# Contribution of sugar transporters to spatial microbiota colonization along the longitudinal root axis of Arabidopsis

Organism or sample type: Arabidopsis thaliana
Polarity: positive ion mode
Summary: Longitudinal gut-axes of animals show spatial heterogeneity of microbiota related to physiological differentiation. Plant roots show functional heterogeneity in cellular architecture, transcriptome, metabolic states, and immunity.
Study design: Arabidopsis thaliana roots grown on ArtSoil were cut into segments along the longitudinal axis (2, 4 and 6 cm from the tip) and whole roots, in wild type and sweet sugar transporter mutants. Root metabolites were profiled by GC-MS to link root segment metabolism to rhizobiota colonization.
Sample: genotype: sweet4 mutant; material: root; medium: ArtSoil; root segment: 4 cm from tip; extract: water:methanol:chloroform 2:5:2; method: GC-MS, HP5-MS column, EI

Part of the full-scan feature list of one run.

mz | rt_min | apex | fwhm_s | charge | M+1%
161.0 | 19.07 | 2.0e3 | 2 | - | -
84.0 | 19.10 | 1.9e3 | 3 | - | -
361.2 | 19.10 | 9.9e3 | 2 | 1 | 34
172.1 | 19.10 | 4.9e3 | 2 | - | -
243.1 | 19.10 | 2.7e3 | 2 | - | -
319.1 | 19.10 | 2.2e3 | 1 | - | -
200.0 | 19.10 | 2.0e3 | 2 | - | -
169.0 | 19.11 | 2.9e3 | 2 | - | -
289.1 | 19.11 | 1.9e3 | 2 | 1 | 27
271.1 | 19.11 | 2.9e3 | 2 | - | -
192.0 | 19.12 | 2.1e3 | 3 | - | -
280.0 | 19.12 | 2.4e3 | 2 | - | -
193.0 | 19.13 | 3.5e3 | 3 | - | -
413.1 | 19.13 | 2.6e3 | 2 | 1 | 44
87.0 | 19.13 | 2.4e3 | 2 | - | -
490.0 | 19.13 | 2.0e3 | 2 | - | -
353.0 | 19.13 | 1.9e3 | 2 | - | -
415.1 | 19.13 | 1.5e4 | 2 | 1 | 44
267.0 | 19.13 | 1.5e4 | 2 | 1 | 28
369.1 | 19.13 | 1.4e4 | 2 | 1 | 40
401.0 | 19.13 | 1.3e4 | 2 | 1 | 36
505.2 | 19.13 | 1.2e4 | 2 | 1 | 37
327.0 | 19.13 | 1.1e4 | 2 | 1 | 30
325.0 | 19.13 | 8.5e3 | 2 | 1 | 35
191.0 | 19.13 | 8.2e3 | 3 | - | -
205.1 | 19.13 | 8.0e3 | 2 | - | -
279.1 | 19.13 | 5.7e3 | 2 | - | -
399.0 | 19.13 | 5.5e3 | 2 | 1 | 44
339.0 | 19.13 | 5.0e3 | 2 | - | -
145.0 | 19.13 | 4.9e3 | 2 | - | -
417.0 | 19.13 | 4.5e3 | 2 | 1 | 27
461.0 | 19.13 | 4.3e3 | 2 | 1 | 43
371.1 | 19.13 | 4.2e3 | 2 | 1 | 25
577.2 | 19.13 | 4.2e3 | 2 | 1 | 56
475.0 | 19.13 | 4.1e3 | 2 | 1 | 45
489.1 | 19.13 | 3.8e3 | 2 | - | -
206.0 | 19.13 | 2.7e3 | 2 | - | -
535.0 | 19.13 | 2.6e3 | 2 | - | -
248.9 | 19.13 | 2.6e3 | 2 | - | -
579.2 | 19.13 | 2.2e3 | 2 | 1 | 48
340.0 | 19.13 | 2.2e3 | 2 | - | -
384.9 | 19.13 | 2.2e3 | 2 | 1 | 37
250.9 | 19.13 | 2.0e3 | 2 | - | -
265.0 | 19.13 | 8.0e3 | 2 | 1 | 30
459.0 | 19.13 | 3.1e3 | 2 | - | -
175.0 | 19.25 | 1.9e3 | 3 | - | -
204.0 | 19.26 | 7.3e3 | 4 | - | -
361.1 | 19.27 | 2.6e3 | 3 | 1 | 36
239.1 | 19.33 | 1.8e3 | 2 | - | -
203.0 | 19.33 | 2.1e3 | 2 | - | -
371.3 | 19.34 | 8.3e3 | 2 | 1 | 31
101.0 | 19.34 | 1.9e3 | 3 | - | -
299.0 | 19.44 | 1.9e3 | 4 | - | -
361.1 | 19.46 | 3.4e3 | 2 | 1 | 34
179.0 | 19.48 | 1.8e3 | 5 | - | -
221.0 | 19.51 | 2.9e3 | 2 | - | -
157.0 | 19.51 | 1.8e3 | 2 | - | -
218.1 | 19.51 | 8.8e3 | 2 | - | -
246.1 | 19.51 | 7.7e3 | 2 | 1 | 28
232.1 | 19.51 | 6.4e3 | 2 | - | -
345.2 | 19.51 | 3.8e3 | 2 | 1 | 34
273.1 | 19.51 | 2.4e3 | 2 | - | -
260.1 | 19.51 | 2.2e3 | 2 | - | -
142.0 | 19.51 | 2.1e3 | 2 | - | -
295.0 | 19.51 | 1.9e3 | 2 | 1 | 31
116.0 | 19.51 | 1.9e3 | 3 | - | -
68.0 | 19.51 | 1.7e3 | 2 | - | -
70.0 | 19.51 | 1.7e3 | 3 | - | -
128.0 | 19.52 | 3.4e3 | 2 | - | -
355.1 | 19.52 | 2.6e3 | 2 | - | -
258.1 | 19.52 | 2.0e3 | 2 | - | -
233.0 | 19.52 | 1.9e3 | 2 | - | -
373.2 | 19.52 | 2.3e3 | 2 | - | -
315.0 | 19.52 | 2.0e3 | 15 | - | -
143.0 | 19.55 | 1.8e3 | 6 | - | -
333.1 | 19.55 | 3.2e3 | 2 | 1 | 27
274.1 | 19.55 | 2.6e3 | 2 | - | -
285.0 | 19.55 | 2.5e3 | 2 | 1 | 31
392.1 | 19.55 | 2.0e3 | 2 | 1 | 33
173.0 | 19.55 | 1.8e3 | 2 | - | -
117.0 | 19.56 | 1.1e4 | 3 | 1 | 14
219.1 | 19.56 | 1.0e4 | 2 | 1 | 22
204.1 | 19.56 | 7.5e3 | 7 | - | -
189.0 | 19.56 | 2.0e3 | 6 | - | -
535.3 | 19.56 | 2.9e3 | 2 | 1 | 45
205.0 | 19.56 | 2.9e3 | 9 | - | -
132.0 | 19.58 | 4.9e3 | 2 | - | -
397.3 | 19.59 | 5.6e3 | 2 | 1 | 39
145.0 | 19.59 | 4.0e3 | 2 | - | -
66.9 | 19.59 | 1.9e3 | 27 | - | -
361.1 | 19.60 | 3.1e3 | 3 | - | -
129.0 | 19.77 | 8.4e3 | 5 | - | -
165.0 | 19.95 | 2.0e3 | 3 | - | -
176.0 | 19.95 | 2.2e3 | 2 | - | -
113.0 | 19.96 | 9.3e3 | 2 | - | -
89.0 | 19.96 | 8.8e3 | 2 | 1 | 12
255.1 | 19.96 | 8.2e3 | 2 | - | -
115.0 | 19.96 | 7.8e3 | 2 | - | -
139.1 | 19.96 | 6.2e3 | 2 | - | -
161.0 | 19.96 | 6.2e3 | 2 | - | -
85.0 | 19.96 | 5.1e3 | 2 | - | -
234.1 | 19.96 | 5.0e3 | 2 | - | -
275.1 | 19.96 | 4.7e3 | 2 | 1 | 28
167.0 | 19.96 | 4.4e3 | 2 | - | -
67.0 | 19.96 | 3.5e3 | 3 | - | -
154.1 | 19.96 | 3.3e3 | 2 | - | -
140.0 | 19.96 | 2.6e3 | 2 | - | -
290.1 | 19.96 | 2.3e3 | 2 | - | -
375.1 | 19.96 | 2.0e3 | 2 | - | -
310.9 | 19.96 | 1.8e3 | 2 | - | -
287.0 | 19.96 | 1.8e3 | 2 | - | -
378.1 | 19.96 | 1.8e3 | 2 | - | -
232.1 | 19.96 | 1.6e4 | 2 | - | -
69.0 | 19.96 | 1.6e4 | 3 | - | -
293.1 | 19.96 | 1.5e4 | 2 | 1 | 31
435.2 | 19.96 | 1.5e4 | 2 | - | -
233.1 | 19.96 | 1.5e4 | 2 | - | -
101.0 | 19.96 | 1.4e4 | 2 | - | -
183.0 | 19.96 | 1.3e4 | 2 | 1 | 20
227.1 | 19.96 | 1.3e4 | 2 | - | -
317.1 | 19.96 | 1.2e4 | 2 | - | -
163.0 | 19.96 | 1.2e4 | 2 | 1 | 21
307.1 | 19.96 | 1.2e4 | 2 | 1 | 30
199.0 | 19.96 | 1.1e4 | 2 | 1 | 19
142.0 | 19.96 | 1.1e4 | 2 | - | -
177.0 | 19.96 | 1.1e4 | 2 | 1 | 21
81.0 | 19.96 | 1.0e4 | 2 | - | -
141.1 | 19.96 | 9.6e3 | 2 | - | -
102.1 | 19.96 | 9.4e3 | 2 | - | -
292.1 | 19.96 | 9.4e3 | 2 | - | -
173.0 | 19.96 | 9.2e3 | 2 | - | -
175.0 | 19.96 | 9.1e3 | 2 | - | -
318.1 | 19.96 | 8.5e3 | 2 | - | -
303.1 | 19.96 | 8.3e3 | 2 | - | -
109.0 | 19.96 | 8.2e3 | 2 | 1 | 15
156.1 | 19.96 | 8.2e3 | 2 | - | -
116.0 | 19.96 | 8.0e3 | 2 | - | -
201.0 | 19.96 | 7.3e3 | 2 | - | -
242.1 | 19.96 | 7.1e3 | 2 | - | -
153.1 | 19.96 | 6.9e3 | 2 | - | -
304.1 | 19.96 | 6.4e3 | 2 | - | -
463.2 | 19.96 | 6.1e3 | 2 | - | -
464.2 | 19.96 | 5.8e3 | 2 | - | -
277.1 | 19.96 | 5.4e3 | 2 | - | -
87.0 | 19.96 | 5.3e3 | 2 | - | -
187.0 | 19.96 | 5.2e3 | 2 | - | -
263.1 | 19.96 | 5.0e3 | 2 | 1 | 28
489.1 | 19.96 | 5.0e3 | 2 | 1 | 52
228.1 | 19.96 | 4.9e3 | 2 | - | -
374.2 | 19.96 | 3.9e3 | 2 | - | -
111.0 | 19.96 | 3.8e3 | 2 | - | -
256.0 | 19.96 | 3.6e3 | 2 | - | -
235.1 | 19.96 | 3.5e3 | 2 | 1 | 21
377.1 | 19.96 | 3.1e3 | 2 | - | -
88.0 | 19.96 | 3.1e3 | 2 | - | -
278.1 | 19.96 | 3.1e3 | 2 | - | -
465.2 | 19.96 | 3.0e3 | 2 | - | -
61.0 | 19.96 | 2.6e3 | 3 | - | -
310.1 | 19.96 | 2.5e3 | 2 | - | -
285.0 | 19.96 | 2.5e3 | 2 | - | -
114.0 | 19.96 | 2.4e3 | 2 | - | -
250.9 | 19.96 | 2.4e3 | 2 | - | -
174.0 | 19.96 | 2.2e3 | 2 | - | -
393.1 | 19.96 | 2.0e3 | 2 | 1 | 38
421.2 | 19.96 | 1.9e3 | 2 | 1 | 39
125.0 | 19.96 | 1.9e3 | 3 | - | -
477.0 | 19.96 | 1.7e3 | 2 | 1 | 38
267.0 | 19.96 | 1.7e4 | 2 | 1 | 31
145.0 | 19.96 | 1.4e4 | 2 | - | -
265.0 | 19.96 | 1.2e4 | 2 | - | -
325.0 | 19.96 | 9.4e3 | 2 | - | -
279.1 | 19.96 | 9.4e3 | 2 | - | -
359.1 | 19.96 | 6.8e3 | 2 | - | -
399.0 | 19.96 | 6.6e3 | 2 | 1 | 44
339.0 | 19.96 | 6.5e3 | 2 | - | -
289.1 | 19.96 | 6.2e3 | 2 | - | -
202.1 | 19.96 | 5.6e3 | 2 | - | -
181.0 | 19.96 | 5.6e3 | 2 | - | -
417.1 | 19.96 | 5.5e3 | 2 | 1 | 28
151.0 | 19.96 | 5.4e3 | 2 | 1 | 19
373.1 | 19.96 | 5.1e3 | 2 | - | -
461.0 | 19.96 | 5.0e3 | 2 | 1 | 40
335.1 | 19.96 | 4.6e3 | 2 | 1 | 29
185.0 | 19.96 | 4.3e3 | 2 | - | -
99.0 | 19.96 | 4.0e3 | 2 | - | -
280.1 | 19.96 | 3.8e3 | 2 | - | -
83.0 | 19.96 | 3.7e3 | 2 | - | -
577.2 | 19.96 | 3.6e3 | 2 | 1 | 52
467.2 | 19.96 | 3.3e3 | 2 | 1 | 48
535.0 | 19.96 | 3.2e3 | 2 | 1 | 47
340.0 | 19.96 | 2.5e3 | 2 | - | -
353.1 | 19.96 | 2.4e3 | 2 | - | -
182.0 | 19.96 | 2.1e3 | 2 | - | -
330.0 | 19.96 | 1.9e3 | 2 | - | -
379.1 | 19.96 | 1.9e3 | 2 | - | -
82.0 | 19.96 | 1.8e3 | 2 | - | -
225.0 | 19.96 | 1.7e3 | 2 | - | -
415.1 | 19.97 | 1.7e4 | 2 | 1 | 38
504.2 | 19.97 | 1.6e4 | 2 | - | -
401.0 | 19.97 | 1.6e4 | 2 | 1 | 36
327.0 | 19.97 | 1.3e4 | 2 | 1 | 35
505.1 | 19.97 | 1.1e4 | 2 | 1 | 37
266.0 | 19.97 | 3.8e3 | 2 | - | -
326.0 | 19.97 | 3.6e3 | 2 | - | -
458.9 | 19.97 | 3.2e3 | 2 | 1 | 42
413.0 | 19.97 | 3.2e3 | 2 | - | -
384.9 | 19.97 | 2.4e3 | 2 | - | -
481.2 | 19.97 | 2.2e3 | 2 | 1 | 44
405.1 | 19.97 | 2.2e3 | 2 | - | -
195.0 | 19.97 | 2.0e3 | 3 | - | -
491.1 | 19.97 | 1.9e3 | 1 | 1 | 42
579.2 | 19.97 | 1.7e3 | 2 | 1 | 35
475.0 | 19.97 | 4.8e3 | 2 | 1 | 43
270.1 | 19.97 | 4.2e3 | 1 | - | -
197.0 | 19.98 | 1.0e4 | 2 | 1 | 17
83.1 | 20.01 | 3.6e3 | 2 | - | -
95.1 | 20.01 | 2.6e3 | 2 | - | -
84.0 | 20.01 | 2.4e3 | 2 | - | -
112.1 | 20.01 | 2.0e3 | 2 | - | -
239.2 | 20.02 | 1.7e4 | 2 | 1 | 18
201.1 | 20.02 | 7.6e3 | 2 | - | -
313.2 | 20.02 | 5.8e3 | 2 | 1 | 30
329.2 | 20.02 | 5.4e3 | 2 | 1 | 29
97.1 | 20.02 | 4.3e3 | 2 | - | -
111.1 | 20.02 | 4.1e3 | 2 | - | -
213.1 | 20.02 | 3.8e3 | 2 | 1 | 26
139.1 | 20.02 | 2.8e3 | 2 | - | -
98.1 | 20.02 | 2.7e3 | 2 | - | -
159.0 | 20.02 | 2.6e3 | 2 | - | -
70.0 | 20.02 | 2.4e3 | 2 | - | -
297.1 | 20.02 | 2.0e3 | 2 | - | -
123.0 | 20.02 | 1.8e3 | 2 | - | -
367.3 | 20.02 | 1.8e3 | 1 | 1 | 28
71.1 | 20.10 | 6.4e3 | 3 | - | -
95.1 | 20.10 | 4.5e3 | 2 | - | -
159.0 | 20.10 | 4.4e3 | 2 | - | -
169.1 | 20.10 | 4.1e3 | 2 | - | -
70.1 | 20.10 | 3.7e3 | 2 | - | -
170.1 | 20.10 | 2.2e3 | 2 | - | -
329.2 | 20.10 | 7.4e3 | 2 | 1 | 30
213.1 | 20.10 | 5.2e3 | 2 | 1 | 25
145.1 | 20.10 | 4.9e3 | 2 | - | -
247.1 | 20.10 | 4.7e3 | 2 | 1 | 21
85.1 | 20.10 | 4.6e3 | 3 | - | -
97.1 | 20.10 | 4.6e3 | 3 | - | -
113.1 | 20.10 | 3.8e3 | 2 | - | -
229.1 | 20.10 | 3.2e3 | 2 | - | -
84.0 | 20.10 | 3.2e3 | 2 | - | -
173.0 | 20.10 | 2.9e3 | 2 | - | -
246.1 | 20.10 | 2.9e3 | 2 | - | -
109.0 | 20.10 | 2.8e3 | 2 | - | -
228.1 | 20.10 | 2.6e3 | 2 | - | -
215.1 | 20.10 | 2.6e3 | 2 | - | -
171.1 | 20.10 | 2.4e3 | 2 | - | -
116.0 | 20.10 | 2.0e3 | 3 | - | -
201.1 | 20.11 | 1.1e4 | 2 | 1 | 20
313.2 | 20.11 | 9.0e3 | 2 | 1 | 29
83.1 | 20.11 | 5.6e3 | 2 | - | -
132.0 | 20.11 | 4.8e3 | 3 | - | -
143.1 | 20.11 | 4.1e3 | 2 | - | -
157.0 | 20.11 | 3.8e3 | 2 | - | -
231.1 | 20.11 | 3.6e3 | 2 | - | -
206.1 | 20.11 | 3.4e3 | 2 | - | -
112.1 | 20.11 | 3.4e3 | 2 | - | -
469.4 | 20.11 | 3.1e3 | 2 | 1 | 27
139.1 | 20.11 | 2.9e3 | 2 | - | -
172.0 | 20.11 | 2.2e3 | 2 | - | -
129.0 | 20.11 | 1.1e4 | 2 | - | -
117.0 | 20.11 | 8.4e3 | 3 | 1 | 17
111.1 | 20.11 | 7.5e3 | 2 | - | -
98.1 | 20.11 | 3.9e3 | 2 | - | -
81.1 | 20.11 | 3.6e3 | 2 | - | -
156.0 | 20.11 | 3.4e3 | 2 | - | -
99.0 | 20.11 | 3.0e3 | 2 | - | -
205.1 | 20.11 | 7.8e3 | 2 | - | -
185.1 | 20.11 | 7.0e3 | 2 | 1 | 14
421.2 | 20.11 | 3.5e3 | 2 | 1 | 35
243.1 | 20.11 | 3.0e3 | 2 | - | -
297.2 | 20.11 | 3.0e3 | 2 | 1 | 27
91.0 | 20.11 | 2.7e3 | 4 | - | -
271.0 | 20.11 | 2.5e3 | 2 | - | -
123.0 | 20.11 | 2.2e3 | 2 | - | -
296.1 | 20.11 | 2.1e3 | 1 | - | -
367.3 | 20.11 | 1.9e3 | 2 | 1 | 35
386.3 | 20.11 | 3.0e3 | 2 | 1 | 30
82.1 | 20.11 | 2.1e3 | 2 | - | -
197.0 | 20.15 | 2.2e3 | 2 | - | -
314.1 | 20.16 | 1.9e3 | 2 | - | -
204.1 | 20.29 | 7.7e3 | 4 | - | -
221.0 | 20.33 | 2.8e3 | 2 | 1 | 24
356.1 | 20.44 | 2.8e3 | 2 | - | -
383.3 | 20.44 | 2.4e3 | 2 | 1 | 34
399.3 | 20.46 | 2.8e3 | 2 | 1 | 29
132.0 | 20.51 | 3.1e3 | 2 | - | -
425.4 | 20.51 | 2.6e3 | 1 | 1 | 34
145.0 | 20.51 | 2.4e3 | 2 | - | -
242.1 | 20.52 | 5.0e3 | 2 | - | -
314.1 | 20.52 | 3.2e3 | 2 | - | -
243.1 | 20.52 | 2.2e3 | 2 | - | -
361.1 | 20.52 | 3.5e3 | 2 | - | -
179.0 | 20.53 | 4.2e3 | 2 | - | -
218.9 | 20.53 | 3.7e3 | 2 | - | -
187.0 | 20.53 | 2.6e3 | 2 | - | -
451.1 | 20.53 | 1.2e4 | 2 | 1 | 46
389.1 | 20.53 | 6.0e3 | 2 | - | -
156.0 | 20.53 | 4.1e3 | 2 | - | -
390.0 | 20.53 | 3.6e3 | 2 | - | -
375.0 | 20.53 | 2.4e3 | 2 | 1 | 32
468.1 | 20.53 | 2.2e3 | 1 | 1 | 46
218.0 | 20.54 | 9.2e3 | 2 | - | -
373.0 | 20.54 | 5.8e3 | 2 | - | -
467.1 | 20.54 | 3.9e3 | 2 | - | -
529.1 | 20.54 | 3.5e3 | 2 | - | -
466.1 | 20.54 | 3.0e3 | 2 | - | -
355.0 | 20.54 | 2.8e3 | 3 | - | -
374.0 | 20.54 | 2.4e3 | 2 | - | -
259.0 | 20.54 | 2.3e3 | 1 | 1 | 24
530.1 | 20.54 | 2.1e3 | 2 | 1 | 48
315.0 | 20.54 | 1.8e3 | 3 | - | -
311.0 | 20.54 | 1.8e3 | 2 | - | -
348.1 | 20.54 | 3.2e3 | 1 | - | -
121.0 | 20.57 | 2.0e3 | 2 | - | -
112.1 | 20.57 | 1.1e4 | 2 | - | -
70.1 | 20.57 | 1.1e4 | 2 | - | -
71.1 | 20.57 | 1.1e4 | 2 | - | -
83.1 | 20.57 | 6.6e3 | 2 | - | -
98.1 | 20.57 | 5.4e3 | 2 | - | -
143.0 | 20.57 | 4.7e3 | 2 | - | -
139.1 | 20.57 | 3.4e3 | 2 | - | -
297.2 | 20.57 | 3.4e3 | 2 | 1 | 27
125.0 | 20.57 | 2.5e3 | 2 | - | -
111.0 | 20.57 | 1.8e3 | 3 | - | -
113.1 | 20.58 | 6.9e3 | 1 | 1 | 14
84.1 | 20.58 | 4.8e3 | 2 | - | -
203.0 | 20.58 | 3.4e3 | 2 | - | -
166.0 | 20.58 | 3.3e3 | 2 | - | -
82.0 | 20.58 | 2.7e3 | 2 | - | -
157.0 | 20.58 | 2.3e3 | 5 | - | -
158.0 | 20.58 | 2.1e3 | 2 | - | -
184.0 | 20.58 | 1.9e3 | 2 | - | -
271.1 | 20.58 | 2.8e3 | 2 | 1 | 30
169.0 | 20.58 | 3.1e3 | 3 | - | -
116.0 | 20.59 | 2.3e3 | 3 | - | -
175.0 | 20.66 | 2.0e3 | 4 | - | -
218.1 | 20.67 | 5.3e3 | 2 | - | -
243.1 | 20.67 | 3.8e3 | 2 | - | -
271.1 | 20.67 | 3.5e3 | 2 | - | -
333.1 | 20.67 | 2.5e3 | 2 | - | -
189.0 | 20.67 | 2.3e3 | 3 | - | -
89.0 | 20.67 | 1.8e3 | 10 | - | -
169.0 | 20.67 | 4.4e3 | 2 | - | -
219.1 | 20.67 | 2.8e3 | 2 | - | -
494.2 | 20.67 | 2.8e3 | 2 | 1 | 48
245.0 | 20.67 | 2.4e3 | 2 | - | -
319.1 | 20.67 | 2.3e3 | 2 | 1 | 36
451.2 | 20.67 | 2.0e3 | 2 | 1 | 39
305.1 | 20.67 | 1.9e3 | 2 | - | -
160.0 | 20.67 | 1.8e3 | 2 | - | -
117.0 | 20.72 | 1.4e4 | 2 | 1 | 12
361.2 | 20.72 | 1.0e4 | 2 | 1 | 32
129.0 | 20.72 | 8.6e3 | 2 | - | -
132.0 | 20.72 | 8.4e3 | 2 | - | -
145.0 | 20.72 | 6.7e3 | 3 | - | -
81.0 | 20.72 | 3.2e3 | 2 | - | -
271.0 | 20.72 | 1.9e3 | 3 | - | -
160.0 | 20.72 | 1.8e3 | 2 | - | -
425.4 | 20.72 | 1.0e4 | 1 | 1 | 35
440.4 | 20.72 | 3.3e3 | 2 | 1 | 45
201.1 | 20.72 | 3.2e3 | 2 | - | -
243.1 | 20.72 | 2.5e3 | 2 | - | -
95.1 | 20.72 | 2.4e3 | 2 | - | -
206.1 | 20.73 | 3.3e3 | 3 | - | -
280.0 | 20.74 | 2.8e3 | 2 | - | -
219.0 | 20.74 | 2.6e3 | 4 | - | -
400.0 | 20.74 | 2.2e3 | 2 | - | -
353.0 | 20.74 | 2.0e3 | 2 | - | -
267.0 | 20.74 | 1.6e4 | 2 | 1 | 31
505.1 | 20.74 | 1.4e4 | 2 | 1 | 34
327.0 | 20.74 | 1.1e4 | 2 | 1 | 31
401.0 | 20.74 | 1.1e4 | 2 | - | -
265.0 | 20.74 | 7.9e3 | 2 | - | -
325.0 | 20.74 | 7.2e3 | 2 | - | -
205.1 | 20.74 | 7.0e3 | 3 | - | -
339.0 | 20.74 | 5.8e3 | 2 | 1 | 37
402.0 | 20.74 | 5.0e3 | 2 | - | -
399.0 | 20.74 | 4.6e3 | 2 | - | -
489.1 | 20.74 | 3.9e3 | 2 | - | -
475.0 | 20.74 | 3.8e3 | 2 | 1 | 46
326.0 | 20.74 | 2.9e3 | 2 | - | -
248.9 | 20.74 | 2.8e3 | 2 | 1 | 23
459.0 | 20.74 | 2.6e3 | 2 | - | -
266.0 | 20.74 | 2.5e3 | 2 | - | -
535.0 | 20.74 | 2.4e3 | 2 | 1 | 46
250.9 | 20.74 | 2.1e3 | 2 | - | -
415.1 | 20.74 | 1.3e4 | 2 | 1 | 38
279.0 | 20.74 | 6.6e3 | 2 | - | -
461.0 | 20.74 | 4.5e3 | 1 | 1 | 37
403.0 | 20.74 | 4.5e3 | 2 | 1 | 29
413.0 | 20.74 | 3.2e3 | 2 | 1 | 41
490.0 | 20.74 | 2.2e3 | 2 | 1 | 44
